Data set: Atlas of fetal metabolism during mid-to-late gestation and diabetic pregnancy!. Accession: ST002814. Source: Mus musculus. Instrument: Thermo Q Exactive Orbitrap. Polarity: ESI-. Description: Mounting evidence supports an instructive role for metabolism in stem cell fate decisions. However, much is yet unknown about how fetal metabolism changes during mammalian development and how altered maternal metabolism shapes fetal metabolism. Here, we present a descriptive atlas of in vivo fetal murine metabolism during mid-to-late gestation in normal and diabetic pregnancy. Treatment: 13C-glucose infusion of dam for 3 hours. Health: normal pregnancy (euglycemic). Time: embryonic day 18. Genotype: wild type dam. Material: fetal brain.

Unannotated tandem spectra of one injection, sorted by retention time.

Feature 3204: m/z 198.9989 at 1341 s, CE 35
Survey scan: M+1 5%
58.992	216
68.994	248
74.993	20
78.958	30
94.032	15
128.956	21
128.995	999
129.032	18
130.992	16
132.983	28
133.905	19
146.986	134
154.958	151
161.076	15
172.976	37
180.955	28
182.880	17
197.120	16

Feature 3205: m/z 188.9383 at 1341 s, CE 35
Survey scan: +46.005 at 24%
56.013	45
56.994	635
59.984	98
74.992	98
90.970	74
99.042	52
113.084	60
114.964	134
148.961	629
188.938	999

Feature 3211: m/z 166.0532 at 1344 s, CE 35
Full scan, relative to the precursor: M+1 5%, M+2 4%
60.992	14
68.994	108
79.956	350
80.964	27
122.032	6
122.966	46
140.977	23
166.053	999

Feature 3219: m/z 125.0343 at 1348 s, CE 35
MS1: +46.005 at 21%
51.593	489
56.156	387
63.373	392
66.418	392
66.596	419
79.919	409
94.573	438
125.034	999

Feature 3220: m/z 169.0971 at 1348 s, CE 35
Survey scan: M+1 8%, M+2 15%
79.073	71
94.992	233
125.096	110
150.938	131
169.098	999

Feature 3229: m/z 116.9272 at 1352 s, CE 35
59.012	69
60.992	650
71.049	36
72.968	247
73.028	333
74.992	152
99.007	59
99.924	167
116.927	999

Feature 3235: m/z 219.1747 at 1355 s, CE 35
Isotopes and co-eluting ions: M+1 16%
219.082	13
219.140	14
219.150	5
219.175	999
219.220	12
219.255	13

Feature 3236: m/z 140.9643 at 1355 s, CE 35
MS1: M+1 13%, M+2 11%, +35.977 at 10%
56.994	12
74.992	999
75.993	61
117.040	28
140.965	26

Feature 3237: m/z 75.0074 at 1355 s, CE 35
63.227	31
72.242	33
72.992	48
73.028	32
75.007	999

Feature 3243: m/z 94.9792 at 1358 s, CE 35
58.971	11
76.969	999
76.989	14
77.968	11
94.979	803

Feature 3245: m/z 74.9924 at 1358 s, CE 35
64.025	19
72.992	26
74.992	999

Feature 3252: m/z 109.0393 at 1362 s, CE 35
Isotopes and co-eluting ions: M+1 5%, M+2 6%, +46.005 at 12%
58.768	707
63.952	703
74.696	886
82.806	813
84.449	822
91.242	999

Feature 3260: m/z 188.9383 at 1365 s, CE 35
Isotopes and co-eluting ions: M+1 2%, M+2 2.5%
56.994	606
59.984	76
70.066	33
93.000	66
102.055	31
114.964	154
148.961	340
162.959	29
171.120	39
179.876	34
188.938	999

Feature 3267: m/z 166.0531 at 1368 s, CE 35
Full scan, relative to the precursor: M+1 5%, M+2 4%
56.994	5
60.992	16
68.994	89
79.956	354
80.964	30
122.031	8
122.966	42
140.977	24
166.053	999

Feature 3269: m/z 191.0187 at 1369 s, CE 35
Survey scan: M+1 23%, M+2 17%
75.099	147
87.007	999
90.971	235
111.008	492
164.938	429
179.998	161

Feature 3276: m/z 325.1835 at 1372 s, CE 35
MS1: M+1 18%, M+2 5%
183.011	90
325.184	999

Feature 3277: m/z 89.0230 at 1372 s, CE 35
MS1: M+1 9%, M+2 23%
51.929	27
59.013	30
73.010	48
87.007	34
89.023	999

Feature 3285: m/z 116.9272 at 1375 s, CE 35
60.992	413
72.968	182
73.028	236
99.924	171
105.014	22
105.022	25
116.927	999

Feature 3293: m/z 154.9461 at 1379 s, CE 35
57.001	24
106.931	35
154.946	999

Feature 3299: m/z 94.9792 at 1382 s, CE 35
76.969	999
94.979	511

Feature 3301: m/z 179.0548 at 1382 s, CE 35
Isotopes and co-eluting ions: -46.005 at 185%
51.967	237
87.007	822
91.006	409
94.979	622
94.992	672
99.007	361
101.023	299
125.023	345
134.972	719
159.082	310
161.044	723
179.055	999

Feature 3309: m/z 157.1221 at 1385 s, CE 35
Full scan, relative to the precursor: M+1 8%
74.992	28
90.970	405
98.087	28
113.060	94
134.972	55
157.122	999

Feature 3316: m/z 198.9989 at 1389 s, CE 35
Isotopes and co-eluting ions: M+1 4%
58.992	219
68.994	258
79.992	10
128.960	14
128.995	999
129.036	19
130.000	12
130.824	12
130.991	24
146.986	141
154.959	29
180.942	32

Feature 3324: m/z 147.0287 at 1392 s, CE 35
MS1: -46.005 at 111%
52.197	362
54.344	308
61.321	315
87.008	579
87.457	326
92.380	380
114.840	355
126.633	342
147.028	999

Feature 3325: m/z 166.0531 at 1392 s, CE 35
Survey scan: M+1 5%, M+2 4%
68.994	68
79.956	349
80.964	28
122.966	20
140.977	11
166.053	999

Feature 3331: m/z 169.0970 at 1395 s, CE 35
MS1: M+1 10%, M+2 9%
71.013	82
125.095	64
142.123	42
165.797	35
169.097	999

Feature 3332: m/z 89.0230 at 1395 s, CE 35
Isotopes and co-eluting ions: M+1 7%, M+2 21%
73.010	76
87.008	41
89.023	999

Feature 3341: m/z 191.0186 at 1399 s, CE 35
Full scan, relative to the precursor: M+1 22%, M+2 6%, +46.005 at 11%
85.028	232
87.007	999
94.952	113
111.008	862
112.011	161
125.161	145
166.053	174

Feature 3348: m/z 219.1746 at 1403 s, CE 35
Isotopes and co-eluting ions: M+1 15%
133.064	10
219.175	999

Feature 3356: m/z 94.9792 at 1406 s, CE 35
76.969	999
76.989	11
77.968	10
94.979	508

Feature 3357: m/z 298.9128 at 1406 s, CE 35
51.008	25
67.049	27
214.913	166
232.925	134
259.105	33
280.778	31
280.903	999
298.913	127

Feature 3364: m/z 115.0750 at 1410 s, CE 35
59.012	52
68.994	117
71.012	999
71.049	95
92.092	46
115.075	373

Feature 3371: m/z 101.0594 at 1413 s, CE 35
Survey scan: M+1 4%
57.033	561
59.012	999
59.024	304
60.792	98
75.612	104
91.240	100
94.618	101

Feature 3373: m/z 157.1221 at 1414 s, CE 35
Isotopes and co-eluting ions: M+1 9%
58.062	26
65.921	22
86.002	23
90.970	68
113.059	121
134.972	28
157.122	999

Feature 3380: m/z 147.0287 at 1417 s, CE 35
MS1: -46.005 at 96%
56.935	459
61.894	483
147.028	999

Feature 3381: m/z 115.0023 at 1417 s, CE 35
65.914	55
68.994	150
71.012	999
71.049	117
79.111	58
115.002	97

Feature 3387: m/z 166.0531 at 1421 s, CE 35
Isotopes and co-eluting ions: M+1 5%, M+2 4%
68.994	77
79.956	361
79.976	5
80.964	30
122.966	11
166.053	999

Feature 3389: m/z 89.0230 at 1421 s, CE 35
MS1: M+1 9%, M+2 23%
54.040	27
73.010	32
89.023	999

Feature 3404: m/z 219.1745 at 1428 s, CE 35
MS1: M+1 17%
219.085	14
219.116	7
219.130	9
219.175	999
219.210	15
219.253	10
219.275	5

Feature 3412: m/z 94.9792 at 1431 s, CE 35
76.969	999
94.979	502

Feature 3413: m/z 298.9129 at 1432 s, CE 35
83.990	38
107.121	36
158.805	37
214.913	166
232.924	119
280.903	999
298.912	129

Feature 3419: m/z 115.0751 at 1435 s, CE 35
61.983	61
68.994	138
71.012	999
71.049	112
115.075	453

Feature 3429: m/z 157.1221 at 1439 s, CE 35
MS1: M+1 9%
54.913	27
90.970	42
92.004	33
113.059	97
113.096	31
157.122	999

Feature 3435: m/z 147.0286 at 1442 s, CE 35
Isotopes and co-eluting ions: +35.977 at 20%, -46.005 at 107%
67.054	688
79.896	661
97.973	770
147.028	999

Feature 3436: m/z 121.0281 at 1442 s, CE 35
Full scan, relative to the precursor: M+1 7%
93.033	295
94.992	584
96.939	83
121.028	999

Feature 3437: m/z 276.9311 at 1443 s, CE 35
214.913	39
258.919	233
276.931	999

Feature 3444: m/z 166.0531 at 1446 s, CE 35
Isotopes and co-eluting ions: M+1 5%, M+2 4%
68.994	64
79.935	8
79.956	354
80.964	34
122.966	8
166.053	999

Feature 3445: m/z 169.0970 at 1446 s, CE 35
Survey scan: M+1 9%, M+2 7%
71.013	58
111.050	31
125.096	50
169.097	999

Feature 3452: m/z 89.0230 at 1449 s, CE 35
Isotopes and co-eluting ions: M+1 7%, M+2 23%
73.010	52
89.023	999

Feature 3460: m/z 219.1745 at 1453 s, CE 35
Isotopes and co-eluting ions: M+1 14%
219.090	13
219.115	9
219.140	11
219.175	999
219.218	13
219.245	6
219.269	9

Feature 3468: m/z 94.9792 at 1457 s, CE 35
76.969	999
94.979	543

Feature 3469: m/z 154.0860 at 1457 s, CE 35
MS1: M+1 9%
57.144	61
62.320	70
67.314	75
67.319	59
110.059	77
154.086	999

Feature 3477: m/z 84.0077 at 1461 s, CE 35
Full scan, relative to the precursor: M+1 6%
55.897	999

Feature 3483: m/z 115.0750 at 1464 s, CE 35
68.994	150
71.012	999
71.049	122
115.075	508

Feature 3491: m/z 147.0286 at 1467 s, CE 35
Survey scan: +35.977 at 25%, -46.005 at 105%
56.272	420
58.297	471
85.328	550
109.995	705
144.650	485
147.028	999

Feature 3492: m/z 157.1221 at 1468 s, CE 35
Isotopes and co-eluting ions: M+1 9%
113.059	157
145.869	28
157.122	999

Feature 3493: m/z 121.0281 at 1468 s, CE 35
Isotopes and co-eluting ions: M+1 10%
79.956	89
93.033	212
94.992	304
103.991	66
108.869	70
121.028	999

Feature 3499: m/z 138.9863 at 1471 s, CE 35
71.047	170
73.028	193
78.958	624
98.930	188
109.008	173
113.934	999
121.013	182

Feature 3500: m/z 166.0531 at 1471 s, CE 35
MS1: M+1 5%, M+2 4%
68.994	68
79.956	367
80.964	31
122.966	10
166.053	999

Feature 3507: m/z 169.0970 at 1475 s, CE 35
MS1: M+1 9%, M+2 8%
53.969	30
71.012	56
82.028	32
105.977	34
111.152	46
125.096	37
142.122	42
169.097	999
